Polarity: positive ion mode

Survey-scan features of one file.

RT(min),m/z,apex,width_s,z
1.87,289.973,7.7e1,4,-
1.87,119.046,6.3e1,4,-
1.87,111.033,7.8e0,4,-
1.87,614.773,3.8e0,3,-
1.88,241.156,8.1e1,12,-
1.88,275.569,7.3e1,3,-
1.88,245.059,3.7e1,5,-
1.88,539.124,2.4e1,4,-
1.89,213.982,3.1e1,5,-
1.89,172.976,6.7e0,4,-
1.89,152.058,5.5e1,3,-
1.89,115.966,7.1e0,5,-
1.90,113.968,3.7e1,8,-
1.90,116.068,1.9e1,7,-
1.91,112.954,4.1e0,4,-
1.92,170.047,8.8e1,4,-
1.94,130.964,2.8e1,5,-
1.94,508.047,5.1e0,4,-
1.95,111.021,1.9e1,3,-
1.96,137.065,4.0e1,5,-
1.97,270.111,7.4e1,4,-
1.98,121.060,8.1e0,3,-
1.99,141.962,4.2e1,5,-
1.99,202.949,5.1e0,5,-
2.00,484.099,1.1e1,3,-
2.00,123.047,9.1e0,2,-
2.00,366.078,4.1e0,4,-
2.01,485.131,9.1e0,5,-
2.02,258.150,2.9e1,3,-
2.02,148.061,7.6e0,6,-
2.02,104.106,4.1e0,3,-
2.05,279.140,6.1e0,4,-
2.07,158.963,5.5e1,4,-
2.07,113.967,4.4e1,5,-
2.07,239.088,1.5e1,4,-
2.07,114.076,1.0e1,4,-
2.07,614.173,6.1e0,4,-
2.08,423.119,5.1e0,5,-
2.09,112.012,4.1e0,3,-
2.10,102.088,7.2e0,4,-
2.10,172.042,5.1e0,3,-
2.13,153.031,1.2e1,5,-
2.13,353.088,9.4e0,3,-
2.14,123.038,9.4e0,5,-
2.14,109.028,5.1e0,4,-
2.15,203.135,4.2e1,3,-
2.15,262.006,1.2e1,5,-
2.15,143.954,1.0e1,5,-
2.15,115.961,8.1e0,7,-
2.16,260.193,1.2e1,4,-
2.16,128.038,6.1e0,3,-
2.16,261.146,1.1e2,3,-
2.16,113.964,4.3e1,6,-
2.17,158.965,5.6e1,2,-
2.17,130.967,5.5e1,11,-
2.17,141.961,4.5e1,5,-
2.17,111.027,1.7e1,5,-
2.17,347.202,1.4e1,3,-
2.18,143.031,1.2e1,3,-
2.18,527.229,9.5e0,4,-
2.18,112.954,8.1e0,8,-
2.20,291.084,3.2e1,4,-
2.20,132.096,1.8e1,4,-
2.20,130.055,1.7e1,5,-
2.20,149.054,5.1e0,5,-
2.21,136.058,7.1e0,4,-
2.22,186.953,1.6e1,5,-
2.22,117.932,6.5e0,2,-
2.24,113.966,5.4e1,14,-
2.24,130.964,3.5e1,4,-
2.24,179.073,1.2e1,4,-
2.24,104.107,1.1e1,3,-
2.24,381.077,8.1e0,3,-
2.25,203.142,1.1e2,3,-
2.25,141.963,4.9e1,8,-
2.26,275.115,6.5e1,5,-
2.26,351.100,4.5e1,3,-
2.26,151.097,2.9e1,4,-
2.27,166.085,2.0e1,5,-
2.28,141.053,2.0e1,5,-
2.28,143.962,1.4e1,4,-
2.30,534.142,1.1e1,3,-
2.33,345.206,1.0e1,6,-
2.33,143.967,9.1e0,4,-
2.33,104.100,6.1e0,5,-
2.33,115.074,3.0e0,7,-
2.35,314.183,3.8e1,4,-
2.35,139.032,2.3e1,4,-
2.35,395.191,4.1e0,5,-
2.36,271.080,4.5e1,4,-
2.36,113.963,4.0e1,6,-
2.37,375.171,1.0e1,7,-
2.37,494.171,4.8e0,5,-
2.38,100.500,6.1e0,4,-
2.38,203.076,5.1e0,4,-
2.41,305.124,9.3e1,4,-
2.41,428.032,9.1e0,7,-
2.42,121.089,2.4e1,4,-
2.43,111.977,1.1e1,5,-
2.43,143.960,1.0e1,6,-
2.44,169.051,5.0e1,3,-
2.44,130.968,4.8e1,11,-
2.46,247.128,5.7e1,4,-
2.46,159.965,1.0e1,6,-
2.47,418.221,8.1e0,4,-
2.47,112.971,6.1e0,6,-
2.48,113.964,4.8e1,6,-
2.48,157.042,6.1e0,6,-
2.49,101.044,5.1e0,4,-
2.49,158.962,6.9e1,4,-
2.49,116.070,2.7e1,3,-
2.50,390.151,5.1e0,5,-
2.51,117.960,7.1e0,5,-
2.55,565.159,9.4e1,4,-
2.55,745.373,7.0e1,7,-
2.56,113.960,4.4e1,4,1
2.57,141.959,3.9e1,7,-
2.58,137.058,4.0e1,3,-
2.59,338.099,5.7e1,7,-
2.59,111.020,2.2e1,5,-
2.60,282.103,7.1e0,3,-
2.60,434.158,9.8e1,2,-
2.60,115.969,6.3e0,5,-
2.60,130.061,6.1e0,6,-
2.62,139.026,1.1e1,2,-
2.63,158.965,8.0e1,27,-
2.63,132.102,2.0e1,2,-
2.64,404.151,1.1e2,3,-
2.64,137.032,2.0e1,3,-
2.65,155.036,5.8e1,4,-
2.65,405.161,2.7e1,3,-
2.66,382.174,5.1e1,6,-
2.66,389.167,5.9e0,3,-
2.66,389.226,5.1e0,5,-
2.67,335.100,9.1e0,6,-
2.68,111.025,2.3e1,6,-
2.69,113.965,5.2e1,9,-
2.70,422.159,8.4e1,4,-
2.70,171.995,5.1e0,5,-
2.71,158.961,7.4e1,3,-
2.71,221.126,7.4e1,3,-
2.71,173.135,5.6e1,3,-
2.72,186.958,2.7e1,8,-
2.72,331.201,2.1e1,6,-
2.72,112.974,5.2e0,4,-
2.73,115.961,1.3e1,3,-
2.76,157.136,1.9e1,6,-
2.76,112.079,1.1e1,5,-
2.77,115.978,7.2e0,3,-
2.78,117.942,9.1e0,4,-
2.78,140.956,4.1e0,3,-
2.79,130.970,5.2e1,15,-
2.79,141.963,4.5e1,3,-
2.79,220.146,6.4e0,2,-
2.79,156.960,6.1e0,5,-
2.81,100.507,1.1e1,5,-
2.81,491.221,6.0e0,4,-
2.82,111.020,2.5e1,8,-
2.82,169.982,8.1e0,3,-
2.82,111.984,1.4e1,5,-
2.82,110.018,1.1e1,4,-
2.85,114.073,8.1e0,7,-
2.85,513.275,5.1e0,3,-
2.86,435.160,1.1e1,3,-
2.86,401.173,4.3e0,3,-
2.87,289.152,9.2e0,3,-
2.87,123.041,5.3e0,4,-
2.88,143.968,8.1e0,4,-
2.88,102.083,4.1e0,5,-
2.89,128.954,4.2e1,5,-
2.93,168.069,3.2e1,4,-
2.93,398.031,1.4e1,4,-
2.93,135.105,6.8e1,3,-
2.93,111.021,2.6e1,7,-
2.93,117.957,5.1e0,4,-
2.94,130.969,5.9e1,8,-
2.95,142.960,6.1e0,5,-
2.96,141.971,3.2e1,4,-
2.96,114.969,1.1e1,5,-
2.96,114.076,7.2e0,3,-
2.98,111.984,1.7e1,7,-
2.98,102.090,9.1e0,5,-
3.01,141.960,4.9e1,12,-
3.01,147.052,5.0e0,5,-
3.01,120.078,4.1e0,5,-
3.02,450.141,2.3e1,4,-
3.02,613.124,3.0e0,4,-
3.04,154.999,1.8e1,3,-
3.04,348.041,5.1e0,5,-
3.04,202.961,4.1e0,5,-
3.08,229.160,9.9e1,5,-
3.10,280.137,2.2e1,3,-
3.10,458.143,5.0e0,7,-
3.11,116.068,2.4e1,5,-
3.12,114.972,1.4e1,5,-
3.13,114.077,1.2e1,4,-
3.14,141.964,3.9e1,5,-
3.15,158.964,8.7e1,39,-
3.15,159.962,8.1e0,4,-
3.15,112.020,7.1e0,5,-
3.16,223.113,5.4e1,2,-
3.16,139.021,6.1e0,7,-
3.16,101.042,3.0e0,6,-
3.17,113.962,5.0e1,6,-
3.18,146.061,6.3e1,3,-
3.18,263.147,3.9e1,3,-
3.19,576.281,5.1e0,4,-
3.20,243.178,1.7e1,3,-
3.21,411.089,4.3e1,3,-
3.21,120.082,7.1e0,4,-
3.22,363.133,9.6e0,4,-
3.23,140.984,8.1e0,4,-
3.24,302.134,2.7e1,3,-
3.25,743.194,2.7e1,7,-
3.25,100.507,1.1e1,8,-
3.29,313.087,1.3e1,4,-
3.30,117.936,1.0e1,3,-
3.31,113.966,6.5e1,42,-
3.31,141.963,4.7e1,6,-
3.31,171.060,1.8e1,3,-
3.31,139.032,1.0e1,5,-
3.31,112.014,1.2e1,7,-
3.32,213.089,1.1e1,3,-
3.34,757.209,1.1e2,3,-
3.36,730.150,1.8e1,2,-
3.37,111.020,3.5e1,11,-
3.37,186.954,2.3e1,5,-
3.37,156.980,9.1e0,5,-
3.37,100.511,8.7e0,5,-
3.37,159.972,8.1e0,4,-
3.38,190.055,3.1e1,3,-
3.38,114.087,3.0e1,4,-
3.38,115.964,1.6e1,10,-
3.38,116.068,1.1e1,2,-
3.42,147.047,6.3e1,4,-
3.42,141.961,4.3e1,14,-
3.42,576.211,1.1e1,4,-
3.42,595.104,4.1e0,6,-
3.43,158.966,9.5e1,8,-
3.43,130.969,5.4e1,8,-
3.43,110.013,9.1e0,3,-
3.43,139.016,7.1e0,4,-
3.44,111.018,3.1e1,8,-
3.44,177.052,8.1e0,6,-
3.44,139.984,7.1e0,5,-
3.45,476.235,3.4e0,4,-
3.47,197.086,4.5e1,2,-
3.47,112.013,1.0e1,5,-
3.48,130.972,6.1e1,7,-
3.48,128.953,5.1e1,11,-
3.48,467.148,2.3e1,3,-
3.49,583.164,5.3e1,3,-
3.50,627.105,1.4e1,5,-
3.50,112.959,9.2e0,6,-
3.52,154.997,1.7e1,5,-
3.52,143.964,1.1e1,5,-
3.52,117.944,9.2e0,5,-
3.54,279.136,6.2e1,2,-
3.55,117.090,8.5e1,3,-
3.55,233.973,2.0e1,3,-
3.56,179.079,6.1e0,3,-
3.57,439.184,5.8e1,3,-
3.57,154.992,1.2e1,3,-
3.59,102.090,1.2e1,3,-
3.59,597.136,6.0e1,2,-
3.59,607.096,2.6e1,3,-
3.59,599.110,1.7e1,4,-
3.59,100.509,1.1e1,6,-
3.60,608.109,1.0e2,3,2
3.60,603.129,9.4e1,4,-
3.60,595.113,1.9e1,3,-
3.62,427.154,3.9e1,3,-
3.62,693.074,2.8e1,2,-
3.65,113.968,4.6e1,8,-
3.65,112.015,1.4e1,5,-
3.66,128.952,5.0e1,9,-
3.67,263.139,3.9e1,5,-
3.68,158.965,8.8e1,22,-
3.68,111.022,3.5e1,5,-
3.68,521.000,1.6e1,4,-
3.69,113.964,4.9e1,9,-
3.69,147.046,4.8e1,4,-
3.69,155.001,1.3e1,4,-
3.70,437.195,8.4e1,3,-
3.70,172.013,6.1e0,6,-
3.71,563.093,1.1e1,3,-
3.71,112.954,9.1e0,4,-
3.73,141.960,4.5e1,8,-
3.76,409.176,4.9e1,3,-
3.76,111.023,3.5e1,4,-
3.76,182.983,9.0e0,5,-
3.78,667.098,1.0e1,4,-
3.79,461.105,5.5e1,7,-
3.80,1739.282,6.5e1,4,-
3.80,1796.233,6.0e1,5,-
3.80,1219.247,2.7e1,4,-
3.81,1217.210,6.3e1,5,-
3.81,1212.201,2.4e1,5,-
3.81,115.963,1.1e1,3,-
3.84,169.976,1.0e1,4,-
3.85,634.055,9.1e1,7,-
3.85,724.045,2.8e1,2,-
3.86,599.087,2.9e1,3,-
3.86,544.032,1.3e1,5,-
3.86,1199.256,5.7e1,4,-
3.86,1779.200,2.6e1,3,-
3.87,1763.297,2.0e1,4,-
3.87,589.132,1.6e1,5,-
3.88,115.967,9.2e0,5,-
3.89,568.145,9.6e1,4,-
3.89,568.788,1.9e1,4,-
3.89,1746.261,1.5e1,4,-
3.90,186.959,1.9e1,5,-
3.91,615.159,9.4e1,4,-
3.91,1884.185,3.4e1,3,-
3.92,209.154,1.0e2,3,-
3.93,627.150,8.5e1,4,-
3.93,1273.238,3.2e1,4,-
3.93,663.050,2.9e1,4,-
3.94,515.140,1.1e2,2,-
3.96,1000.109,4.1e1,3,-
3.96,139.987,8.0e0,4,-
3.99,130.969,5.0e1,11,-
4.00,158.967,7.4e1,5,-
4.00,113.964,4.7e1,6,-
4.00,128.957,4.2e1,5,-
4.00,416.226,3.4e1,4,-
4.02,209.158,7.7e1,2,-
4.04,955.119,7.1e1,4,-
4.04,603.106,4.1e1,2,-
4.06,592.612,2.7e1,3,-
4.07,1151.291,8.4e1,5,-
4.07,1520.232,5.8e1,4,-
4.07,619.069,4.9e1,4,-
4.07,1167.282,2.5e1,4,-
4.08,727.206,9.7e1,3,-
4.08,1294.193,6.2e1,3,-
4.08,478.553,3.4e1,4,-
4.08,437.994,7.5e1,4,-
4.10,613.155,4.0e1,5,-
4.11,365.137,1.9e1,2,-
4.13,338.061,2.8e1,4,-
4.13,114.968,8.1e0,5,-
4.13,774.201,9.2e1,3,1
4.15,1151.288,8.5e1,3,1
4.15,610.260,7.6e1,7,-
4.15,1747.281,4.3e1,3,-
4.16,1183.222,9.8e1,3,1
4.16,618.053,7.7e1,4,-
4.16,1130.320,7.4e1,3,-
4.17,665.073,3.2e1,4,-
4.17,330.554,3.0e1,4,-
4.17,659.103,2.0e1,6,-
4.17,527.995,7.1e0,4,-
4.18,700.376,4.5e1,5,-
4.18,579.141,1.1e1,4,-
4.19,331.081,2.2e1,4,-
4.19,692.084,1.1e1,4,-
4.21,634.223,8.8e1,3,-
4.22,141.962,4.5e1,21,-
4.22,111.983,1.4e1,5,-
4.23,655.186,9.4e1,2,-
4.23,337.049,5.1e1,4,-
4.24,237.196,8.8e1,3,-
4.24,112.018,1.6e1,4,-
4.29,595.736,8.1e1,2,-
4.29,651.093,6.8e1,4,-
4.30,650.081,7.3e1,4,-
4.30,594.739,6.8e1,4,-
4.30,652.080,2.7e1,5,-
4.31,111.018,3.7e1,11,-
4.32,338.079,1.1e2,4,-
4.32,339.080,5.9e1,4,-
4.32,577.161,5.0e1,3,-
4.35,611.160,8.8e1,7,-
4.35,593.136,6.4e1,4,-
4.35,130.970,5.2e1,4,-
4.35,113.961,5.1e1,6,-
4.35,111.021,4.8e1,10,-
4.35,577.131,3.2e1,2,-
4.36,741.198,9.6e1,3,-
4.36,100.506,1.2e1,10,-
4.37,617.344,3.2e1,3,-
4.38,327.166,1.1e2,3,-
4.38,406.053,4.7e1,3,-
4.38,578.138,3.3e1,4,-
4.39,567.181,4.1e1,5,-
4.40,597.158,5.5e1,4,-
4.41,1574.358,7.9e1,3,-
4.41,810.189,2.9e1,3,-
4.42,1306.296,2.3e1,2,-
4.43,1303.264,1.1e2,3,-
4.47,737.416,6.8e1,5,-
4.47,186.948,1.7e1,5,-
4.47,582.165,1.2e1,3,-
4.49,112.021,1.4e1,4,-
4.49,110.022,6.8e0,5,-
4.50,158.966,9.9e1,28,-
4.50,611.164,7.5e1,4,-
4.50,374.228,3.6e1,3,-
